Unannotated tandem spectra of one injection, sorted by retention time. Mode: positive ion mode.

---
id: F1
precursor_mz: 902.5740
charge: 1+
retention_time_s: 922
mz: [94.110,164.930,168.026,235.007,239.792,266.262,268.980,286.991,290.961,308.972,309.976,318.393,327.129,407.449,437.206,462.208,483.589,530.142,544.968,583.489,620.916,790.960,793.431,862.701]
abundance: [4.0,46.4,4.5,5.7,5.2,5.0,51.0,20.6,41.1,100.0,15.5,5.3,5.7,5.5,10.9,6.7,5.4,5.5,5.3,5.4,5.1,5.3,5.9,5.0]

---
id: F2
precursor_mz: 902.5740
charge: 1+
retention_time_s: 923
mz: [286.890,290.942,308.947,309.957,547.095,548.169,565.241,566.285,571.133,572.282,589.185,590.271,603.347,639.458,640.220,739.503,740.527,758.972,817.571,819.912,820.913,827.552,828.484,840.324,843.177,858.752,884.425,885.607]
abundance: [100.0,11.2,89.3,26.8,22.6,16.7,28.1,23.4,38.0,33.7,28.5,24.5,14.9,9.4,15.3,16.8,33.0,13.4,20.5,12.4,15.0,8.3,20.4,12.4,13.0,13.8,25.5,17.6]

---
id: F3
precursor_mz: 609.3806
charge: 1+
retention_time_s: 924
mz: [184.015,184.960,281.090,355.074,480.906,524.191,527.088,533.445,549.091,550.018,551.445,565.430,591.357,592.430]
abundance: [51.6,11.8,5.2,19.5,4.3,4.1,11.0,5.3,13.6,4.8,9.3,5.8,100.0,18.4]

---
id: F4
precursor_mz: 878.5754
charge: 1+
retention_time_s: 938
mz: [286.936,599.366,618.474,623.270,709.566,739.526,775.385,791.529,793.501,796.359,818.529,819.561,820.658,826.292,834.417,840.586,842.539,848.406,860.845]
abundance: [100.0,4.5,15.3,8.0,7.0,5.9,5.1,12.5,9.6,13.9,10.1,7.4,8.4,4.9,4.8,12.6,4.1,4.8,7.7]

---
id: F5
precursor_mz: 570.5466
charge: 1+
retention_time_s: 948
mz: [123.097,135.108,149.077,225.144,254.234,272.240,328.326,496.445,570.538]
abundance: [2.8,6.0,3.1,26.2,10.3,61.8,6.4,9.1,100.0]

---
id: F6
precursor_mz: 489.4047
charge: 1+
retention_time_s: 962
mz: [250.304,431.408,447.662,471.485,472.420,481.341]
abundance: [6.9,100.0,4.9,18.0,10.7,6.9]

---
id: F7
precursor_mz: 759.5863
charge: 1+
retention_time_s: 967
mz: [183.984,185.072,280.869,282.119,492.386,503.953,570.582,574.571,577.977,594.538,608.025,610.564,615.005,618.736,632.020,638.208,641.481,683.325,699.560,700.556,701.576,714.497,729.952,731.042,741.593,742.524,751.151]
abundance: [100.0,15.7,6.3,7.0,6.0,7.7,12.2,10.7,6.9,5.2,6.4,5.0,5.3,13.0,5.8,10.4,6.2,4.1,23.3,37.1,25.2,5.1,27.4,8.9,14.8,10.9,5.7]

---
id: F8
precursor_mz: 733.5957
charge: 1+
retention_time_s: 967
mz: [183.999,675.464,715.622]
abundance: [95.6,6.2,100.0]

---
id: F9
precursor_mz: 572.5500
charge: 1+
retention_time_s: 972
mz: [121.072,123.032,135.039,136.007,137.023,138.118,149.047,150.053,151.078,158.146,207.220,225.143,226.139,227.197,254.237,255.214,272.245,273.233,274.342,328.290,329.249,497.545,498.548,515.491]
abundance: [4.2,5.7,12.0,7.4,6.8,4.4,8.2,4.3,4.1,4.6,4.2,48.6,37.5,4.2,23.4,23.9,97.9,100.0,12.3,14.2,15.3,19.9,4.8,5.0]

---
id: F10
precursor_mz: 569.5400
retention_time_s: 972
mz: [121.048,123.057,135.020,137.065,149.088,207.144,225.143,254.239,271.281,272.269,328.294,496.507]
abundance: [4.6,4.9,9.5,4.8,6.1,4.7,47.5,21.7,5.4,100.0,13.5,12.2]

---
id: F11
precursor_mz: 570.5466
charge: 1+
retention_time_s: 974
mz: [135.085,137.096,149.089,151.154,225.208,226.205,254.290,272.267,273.266,328.334,496.547,497.517]
abundance: [6.2,4.5,5.8,4.4,42.6,9.4,19.4,100.0,20.6,15.4,12.3,4.5]

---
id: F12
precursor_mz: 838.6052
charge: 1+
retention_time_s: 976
mz: [504.375,549.324,698.611,756.518,778.713,779.573,780.602,802.521,803.587,806.652,820.558]
abundance: [4.1,4.0,16.2,7.6,5.8,6.0,18.3,100.0,9.5,4.9,5.9]

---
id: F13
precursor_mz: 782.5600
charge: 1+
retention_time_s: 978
mz: [184.064,185.063,186.128,697.570,724.615]
abundance: [100.0,19.5,6.5,26.1,10.4]

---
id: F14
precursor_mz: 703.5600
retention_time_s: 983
mz: [184.047,185.019,186.034,685.635]
abundance: [100.0,29.5,12.5,13.0]

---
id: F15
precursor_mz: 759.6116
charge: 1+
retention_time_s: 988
mz: [91.985,124.999,170.212,184.073,185.077,310.873,343.018,359.409,436.123,477.490,523.260,576.497]
abundance: [4.9,4.8,4.1,100.0,11.6,4.2,4.1,4.1,4.0,4.4,4.2,17.8]

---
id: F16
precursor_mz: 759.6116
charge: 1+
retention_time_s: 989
mz: [184.107,185.134,281.084,370.426,429.002,461.203,504.288,514.440,576.536,577.561,587.339,607.688,621.588,635.522,700.534,701.643,714.754,715.885,723.611,724.635,729.833,730.710,742.384]
abundance: [63.6,10.0,4.4,5.0,5.4,5.4,4.1,4.8,21.8,4.8,5.5,4.6,6.7,4.1,100.0,33.1,4.4,15.1,21.1,4.1,5.7,23.5,10.2]

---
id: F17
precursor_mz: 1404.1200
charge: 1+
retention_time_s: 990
mz: [701.565,702.555,703.542,716.620,884.613,885.636,886.704]
abundance: [89.4,100.0,28.2,4.5,49.0,76.4,27.4]

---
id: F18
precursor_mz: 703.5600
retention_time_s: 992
mz: [184.089,185.067,186.166,685.720]
abundance: [100.0,34.0,12.6,16.9]

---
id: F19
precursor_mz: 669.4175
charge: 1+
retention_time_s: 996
mz: [312.376,543.479,544.635,545.415,611.361,651.541]
abundance: [4.7,7.6,10.1,7.6,100.0,10.4]

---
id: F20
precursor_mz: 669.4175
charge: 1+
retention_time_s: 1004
mz: [198.055,208.223,249.209,283.303,284.258,313.189,338.286,375.212,377.339,390.870,431.411,439.273,544.594,545.548,567.585,575.634,588.492,593.378,609.599,611.366,627.199,629.399,637.656,639.510,651.387,652.609]
abundance: [5.6,4.9,4.7,5.6,4.4,4.2,5.6,8.9,8.8,4.2,4.1,4.0,8.7,4.8,5.3,12.6,7.1,12.8,9.2,100.0,10.0,7.7,15.1,10.6,21.6,8.7]

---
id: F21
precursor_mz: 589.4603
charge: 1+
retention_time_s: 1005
mz: [301.090,313.342,319.295,327.376,493.488,527.334,531.377,548.490,571.355,572.470]
abundance: [4.8,5.9,11.6,6.3,4.3,5.7,100.0,4.0,18.6,5.9]

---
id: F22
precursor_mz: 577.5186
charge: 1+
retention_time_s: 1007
mz: [123.146,135.059,137.088,149.084,151.074,163.140,165.123,221.264,239.166,247.195,265.218,321.233,503.462,577.514]
abundance: [2.8,4.6,3.1,3.4,3.1,2.3,2.6,2.8,25.2,10.6,53.3,11.6,8.6,100.0]

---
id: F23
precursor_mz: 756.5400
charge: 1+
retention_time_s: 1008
mz: [184.015,185.044,186.051,570.564,571.549,615.477]
abundance: [100.0,24.7,10.0,5.5,64.8,21.2]

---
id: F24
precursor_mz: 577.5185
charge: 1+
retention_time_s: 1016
mz: [121.065,123.055,135.077,137.092,149.143,151.105,153.143,163.106,165.157,219.136,221.226,237.224,239.203,247.220,265.218,266.303,267.198,293.286,321.303,503.468,577.514]
abundance: [1.8,3.0,4.9,4.2,2.2,2.0,2.2,1.5,2.2,2.7,2.2,10.8,14.6,5.9,37.3,2.5,4.9,2.1,6.4,5.1,100.0]

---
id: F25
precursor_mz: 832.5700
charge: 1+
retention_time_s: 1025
mz: [183.987,184.965,186.056,470.313,750.527]
abundance: [100.0,26.5,8.4,5.7,18.4]

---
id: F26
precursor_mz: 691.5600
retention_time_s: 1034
mz: [184.092,185.094,186.108,673.630]
abundance: [100.0,34.7,12.6,12.6]

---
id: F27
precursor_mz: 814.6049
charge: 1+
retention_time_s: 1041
mz: [146.982,184.073,609.487,631.470,755.460]
abundance: [41.0,36.5,14.3,100.0,7.8]

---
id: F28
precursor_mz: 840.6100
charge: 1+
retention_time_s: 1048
mz: [184.045,603.528,627.473,780.604,781.604,782.560,802.523,803.571]
abundance: [7.2,7.3,6.2,11.4,29.5,100.0,42.5,10.0]

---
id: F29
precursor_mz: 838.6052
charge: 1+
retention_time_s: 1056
mz: [653.558,778.580,780.561]
abundance: [78.1,16.1,100.0]

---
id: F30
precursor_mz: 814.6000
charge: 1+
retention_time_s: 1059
mz: [627.521,628.563,629.553,673.567,755.736,756.568]
abundance: [10.5,17.1,87.0,7.2,6.5,100.0]

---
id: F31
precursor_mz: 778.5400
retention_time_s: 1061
mz: [146.982,573.488,595.470,719.463,778.536]
abundance: [49.4,26.7,100.0,57.4,32.3]

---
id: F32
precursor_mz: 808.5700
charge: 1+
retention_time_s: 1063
mz: [184.029,185.013,748.501,749.496]
abundance: [100.0,20.4,16.5,5.4]

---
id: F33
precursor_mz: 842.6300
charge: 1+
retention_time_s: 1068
mz: [518.353,600.239,650.552,659.577,771.518,783.713,784.712,804.655,805.637,806.541,833.685]
abundance: [5.4,17.4,4.8,5.0,6.3,26.8,55.8,100.0,28.5,8.9,4.0]

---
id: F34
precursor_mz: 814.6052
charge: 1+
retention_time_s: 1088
mz: [95.085,99.059,184.073,197.857,275.167,330.314,341.306,342.309,343.315,349.336,494.045,620.263,629.547,803.275]
abundance: [6.0,4.8,100.0,5.5,4.5,4.5,12.2,12.2,5.2,4.2,5.4,5.0,38.3,5.0]

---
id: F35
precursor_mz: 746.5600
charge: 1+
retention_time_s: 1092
mz: [184.038,185.060,186.060,362.241,385.346,621.500,622.526]
abundance: [100.0,31.1,10.6,14.1,7.6,4.3,42.4]

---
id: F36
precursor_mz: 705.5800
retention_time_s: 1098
mz: [184.073,185.077,186.078]
abundance: [100.0,27.9,11.4]

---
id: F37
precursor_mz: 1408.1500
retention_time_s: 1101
mz: [703.594,704.557,705.540,886.662,887.607,888.595]
abundance: [85.8,100.0,20.8,54.9,84.6,21.6]

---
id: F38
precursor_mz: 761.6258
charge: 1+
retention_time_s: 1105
mz: [184.039,185.216,186.241,478.377,479.229,482.461,500.435,504.553,520.782,526.411,560.555,578.573,597.810,599.701,610.347,622.492,630.654,634.114,634.772,635.520,664.338,691.565,703.637,706.703,729.901,732.756,743.738]
abundance: [100.0,18.9,5.8,10.8,5.7,14.0,4.5,4.0,9.4,8.5,5.0,6.6,6.3,14.9,18.8,12.4,6.0,42.9,7.8,7.2,10.9,4.6,54.1,9.7,7.2,22.2,61.3]

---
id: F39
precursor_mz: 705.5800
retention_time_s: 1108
mz: [184.073,185.077,186.078]
abundance: [100.0,27.1,10.4]

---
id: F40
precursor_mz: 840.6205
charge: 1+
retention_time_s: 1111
mz: [655.738,699.704,755.622,781.742,782.592]
abundance: [14.3,4.1,10.9,4.3,100.0]

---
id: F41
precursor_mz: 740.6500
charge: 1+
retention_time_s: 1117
mz: [184.035,185.008,186.022,722.549]
abundance: [100.0,24.5,8.3,15.6]

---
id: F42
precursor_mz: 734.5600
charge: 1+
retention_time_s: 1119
mz: [184.114,185.079,186.083]
abundance: [100.0,28.2,11.3]

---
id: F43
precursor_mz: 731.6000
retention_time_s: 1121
mz: [184.040,185.031,186.048,682.239,713.622]
abundance: [100.0,20.6,6.9,11.7,13.7]

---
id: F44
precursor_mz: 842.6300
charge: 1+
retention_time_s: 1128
mz: [783.583,784.643,804.570,805.694]
abundance: [19.4,100.0,10.9,4.9]

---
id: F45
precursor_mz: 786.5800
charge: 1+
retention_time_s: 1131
mz: [125.000,184.073,185.077,186.078,187.081]
abundance: [4.8,100.0,39.5,41.0,8.0]

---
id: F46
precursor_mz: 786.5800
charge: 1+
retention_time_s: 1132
mz: [184.001,185.002,186.014,187.031,645.495,743.450]
abundance: [100.0,44.8,36.7,10.7,9.2,9.9]

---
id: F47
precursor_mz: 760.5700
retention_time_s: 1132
mz: [183.995,185.004,185.986,701.588]
abundance: [100.0,28.5,11.4,4.8]

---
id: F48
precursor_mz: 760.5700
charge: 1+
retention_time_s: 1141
mz: [184.061,185.031,186.022]
abundance: [100.0,27.0,10.1]

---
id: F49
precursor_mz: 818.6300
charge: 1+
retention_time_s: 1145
mz: [184.088,759.575,760.553]
abundance: [13.6,21.9,100.0]

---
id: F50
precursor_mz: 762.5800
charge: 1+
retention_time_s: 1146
mz: [125.000,184.073,185.077,186.078,187.081]
abundance: [4.4,100.0,43.7,44.2,9.8]

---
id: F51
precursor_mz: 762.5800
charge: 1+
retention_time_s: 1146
mz: [184.077,185.069,186.079,187.053]
abundance: [100.0,51.3,51.3,14.6]

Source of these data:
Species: Homo sapiens
Instrument: LTQ Velos ETD
Preparation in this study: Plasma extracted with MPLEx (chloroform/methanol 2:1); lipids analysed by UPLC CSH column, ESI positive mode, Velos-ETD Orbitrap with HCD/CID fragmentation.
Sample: material: blood plasma; clinical group: undiagnosed disease network participant (proband or relative); method: LC-MS/MS lipidomics, positive mode
Dataset: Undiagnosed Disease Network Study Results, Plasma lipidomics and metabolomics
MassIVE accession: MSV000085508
